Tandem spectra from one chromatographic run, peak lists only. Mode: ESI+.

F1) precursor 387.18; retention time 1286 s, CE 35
(205.99,999)
(188.05,745)
(369.11,96)
(142.09,57)
(146.04,54)
(182.17,49)
(367.12,47)

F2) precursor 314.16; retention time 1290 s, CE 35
(120.91,999)
(151.99,504)
(296.12,49)
(92.94,35)
(90.95,30)

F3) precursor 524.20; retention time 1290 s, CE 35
(182.00,999)
(164.91,177)

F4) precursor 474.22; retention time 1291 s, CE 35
(456.11,999)
(311.93,292)
(324.88,278)
(182.13,192)
(294.04,183)
(425.81,103)
(306.83,83)
(176.61,71)
(457.06,69)
(378.53,57)
(160.05,57)
(412.16,55)
(343.04,54)
(262.29,51)
(162.61,48)
(220.13,48)
(165.05,45)
(407.32,45)
(372.15,44)
(258.02,43)
(175.04,41)
(354.30,40)
(214.09,39)
(260.33,37)
(323.31,36)
(288.93,35)
(415.40,35)
(180.43,35)

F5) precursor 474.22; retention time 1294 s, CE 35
(456.14,999)
(293.95,461)
(311.39,192)
(311.99,173)
(359.15,151)
(362.25,110)
(345.10,83)
(465.93,74)
(369.12,68)
(410.62,64)
(325.15,57)
(289.15,48)
(245.01,45)
(169.06,40)
(150.12,34)
(247.19,34)
(176.05,33)
(438.40,31)
(340.50,30)

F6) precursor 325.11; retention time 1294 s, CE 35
(268.14,999)
(269.23,173)
(288.81,74)
(212.03,38)

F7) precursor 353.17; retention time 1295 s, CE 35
(322.12,999)
(191.02,599)
(310.14,550)
(159.94,546)
(147.94,100)

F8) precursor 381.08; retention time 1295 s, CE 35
(219.01,999)
(249.14,777)
(201.03,578)
(363.21,314)
(335.14,300)
(362.32,181)
(364.37,175)
(308.32,167)
(234.82,163)
(339.73,160)
(345.29,135)
(353.16,125)
(131.91,114)
(261.10,113)
(297.89,105)
(322.28,102)
(336.17,98)
(290.77,96)
(319.04,90)
(218.31,89)
(297.22,82)
(251.15,76)
(249.89,63)
(338.93,60)
(259.33,58)
(226.45,56)
(255.28,49)
(277.09,48)

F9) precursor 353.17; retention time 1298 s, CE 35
(322.12,999)
(191.04,583)
(310.20,576)
(159.92,531)
(147.95,96)

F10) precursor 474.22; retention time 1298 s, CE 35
(456.16,999)
(311.62,276)
(294.03,179)
(294.87,136)
(457.04,122)
(345.30,101)
(325.03,94)
(187.18,94)
(288.93,79)
(429.09,72)
(414.89,66)
(241.21,54)
(284.29,51)
(351.22,46)
(384.49,43)
(427.91,42)
(420.74,39)
(255.15,38)
(163.20,35)

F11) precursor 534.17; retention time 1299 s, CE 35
(337.03,999)
(498.97,304)
(301.02,260)
(516.45,231)
(498.32,116)
(319.14,85)
(362.76,74)
(363.55,68)
(282.85,55)
(236.97,49)
(318.49,44)
(272.03,39)
(276.25,35)

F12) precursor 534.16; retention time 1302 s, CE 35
(336.94,999)
(498.93,406)
(516.39,255)
(301.05,158)
(319.01,118)
(282.85,82)
(480.85,72)
(498.10,49)
(254.85,43)
(240.37,36)

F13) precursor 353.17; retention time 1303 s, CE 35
(322.14,999)
(191.07,571)
(310.14,528)
(159.98,512)
(147.96,121)

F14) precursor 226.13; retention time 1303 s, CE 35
(208.87,999)
(208.26,210)
(163.01,106)
(180.07,33)

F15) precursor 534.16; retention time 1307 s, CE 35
(337.01,999)
(499.07,264)
(498.41,255)
(516.52,181)
(300.90,172)
(362.61,93)
(318.89,62)
(254.99,55)
(283.13,40)
(481.10,37)
(282.47,36)
(487.62,30)

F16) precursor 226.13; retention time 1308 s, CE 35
(208.74,999)
(162.81,105)

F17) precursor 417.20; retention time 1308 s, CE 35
(399.17,999)
(254.68,522)
(372.15,290)
(279.24,148)
(381.48,145)
(225.22,127)
(345.29,127)
(315.28,111)
(396.93,111)
(371.18,106)
(353.04,100)
(318.20,95)
(139.86,91)
(261.07,87)
(342.04,85)
(341.34,84)
(398.34,84)
(288.32,80)
(372.91,76)
(266.17,75)
(268.93,71)
(236.09,68)
(301.89,62)
(283.27,61)
(324.07,58)
(173.07,57)
(357.23,55)
(247.25,51)

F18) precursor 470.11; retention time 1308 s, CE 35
(424.01,999)
(378.12,166)
(276.05,98)
(321.93,52)
(359.94,44)
(335.99,42)

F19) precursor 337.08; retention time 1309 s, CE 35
(319.11,999)
(300.89,636)
(282.89,628)
(254.98,459)
(126.97,253)
(291.11,175)
(318.40,146)
(109.02,96)
(272.80,94)
(328.33,88)
(277.12,80)
(192.52,77)
(210.87,58)
(263.35,54)
(145.01,53)
(262.07,50)
(317.57,49)
(193.14,48)
(162.89,48)
(246.97,47)
(146.76,45)
(232.71,44)
(260.29,44)
(276.41,43)
(96.99,42)
(293.04,41)
(302.45,41)
(174.93,37)

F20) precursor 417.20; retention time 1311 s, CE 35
(399.17,999)
(371.06,237)
(312.45,181)
(407.76,167)
(285.20,140)
(389.14,123)
(372.33,102)
(381.30,83)
(255.14,82)
(396.90,75)
(305.07,66)
(254.16,61)
(253.00,54)
(175.06,49)
(286.19,44)
(291.15,39)
(208.95,39)
(345.44,38)
(161.11,38)
(310.35,35)
(383.35,35)
(326.91,33)
(308.28,33)
(400.29,32)

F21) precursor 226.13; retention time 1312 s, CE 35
(208.91,999)
(208.18,158)
(162.85,121)
(180.01,33)

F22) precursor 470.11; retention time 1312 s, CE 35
(424.03,999)
(378.15,186)
(275.92,72)
(360.05,43)
(322.03,42)
(335.86,38)

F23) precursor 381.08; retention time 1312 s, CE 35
(200.83,999)
(248.99,972)
(218.94,768)
(363.23,668)
(362.38,393)
(322.20,219)
(335.18,200)
(260.14,173)
(251.11,159)
(308.27,129)
(277.98,111)
(334.22,94)
(275.14,93)
(291.20,83)
(293.19,79)
(180.73,74)
(150.00,70)
(345.26,70)
(351.05,67)
(318.14,67)
(234.23,65)
(171.07,64)
(263.00,62)
(151.90,53)
(292.28,53)
(337.23,53)
(173.08,52)
(247.11,51)

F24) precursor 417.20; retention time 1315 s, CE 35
(399.22,999)
(398.58,655)
(371.01,357)
(255.24,325)
(312.29,251)
(302.20,216)
(397.09,150)
(369.35,146)
(329.06,138)
(242.83,115)
(256.18,114)
(363.37,111)
(326.03,110)
(223.10,106)
(269.62,101)
(378.21,97)
(357.07,97)
(267.26,96)
(381.86,84)
(399.98,82)
(346.41,81)
(327.22,80)
(343.23,77)
(240.32,76)
(380.90,75)
(331.41,70)
(220.86,60)
(345.54,54)

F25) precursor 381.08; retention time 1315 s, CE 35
(249.14,999)
(219.04,956)
(200.93,890)
(363.13,777)
(335.15,539)
(371.44,224)
(362.11,184)
(282.25,166)
(290.96,164)
(269.10,121)
(227.05,121)
(316.70,117)
(340.04,110)
(278.09,104)
(222.21,103)
(319.21,99)
(202.08,99)
(349.39,97)
(298.49,90)
(174.40,85)
(308.52,82)
(276.74,79)
(162.00,73)
(251.22,71)
(364.66,70)
(338.45,67)
(353.39,65)
(132.18,60)

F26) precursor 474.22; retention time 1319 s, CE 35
(456.19,999)
(293.93,183)
(369.98,100)
(311.87,87)
(429.50,76)
(289.00,62)
(428.87,60)
(338.72,60)
(306.90,60)
(427.84,53)
(349.10,50)
(221.04,49)
(337.98,46)
(312.79,43)
(214.91,42)
(325.04,39)
(344.84,36)
(358.93,36)
(380.87,33)

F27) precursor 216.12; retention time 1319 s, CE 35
(198.05,999)
(126.00,278)

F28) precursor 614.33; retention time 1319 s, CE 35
(485.30,999)
(354.93,572)
(356.11,425)
(484.11,384)
(596.28,344)
(467.23,337)
(410.14,215)
(422.05,204)
(197.13,194)
(496.14,141)
(421.04,96)
(434.05,93)
(188.12,67)
(405.67,65)
(476.09,64)
(533.05,62)
(451.11,49)
(230.90,47)
(538.48,46)
(534.06,44)
(466.06,44)
(539.24,42)
(452.44,40)
(282.06,37)
(499.37,33)

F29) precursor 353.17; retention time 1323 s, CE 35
(322.12,999)
(191.03,566)
(310.22,525)
(160.05,495)
(148.02,100)
(335.17,33)

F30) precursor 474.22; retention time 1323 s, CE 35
(456.23,999)
(294.18,185)
(150.18,183)
(325.00,170)
(311.71,159)
(369.48,127)
(385.73,102)
(450.69,86)
(312.53,84)
(437.42,70)
(427.64,66)
(428.40,57)
(340.48,54)
(342.85,51)
(429.24,48)
(306.88,42)
(203.16,40)
(359.33,39)
(187.26,34)
(263.16,33)

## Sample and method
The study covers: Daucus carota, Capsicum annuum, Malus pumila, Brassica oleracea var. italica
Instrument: LTQ-FT (Thermo Fisher Scientific)
This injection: organism: Citrus sinensis; tissue: peeled fruit; isolate: KDRI2022_SE62_KP011
Project: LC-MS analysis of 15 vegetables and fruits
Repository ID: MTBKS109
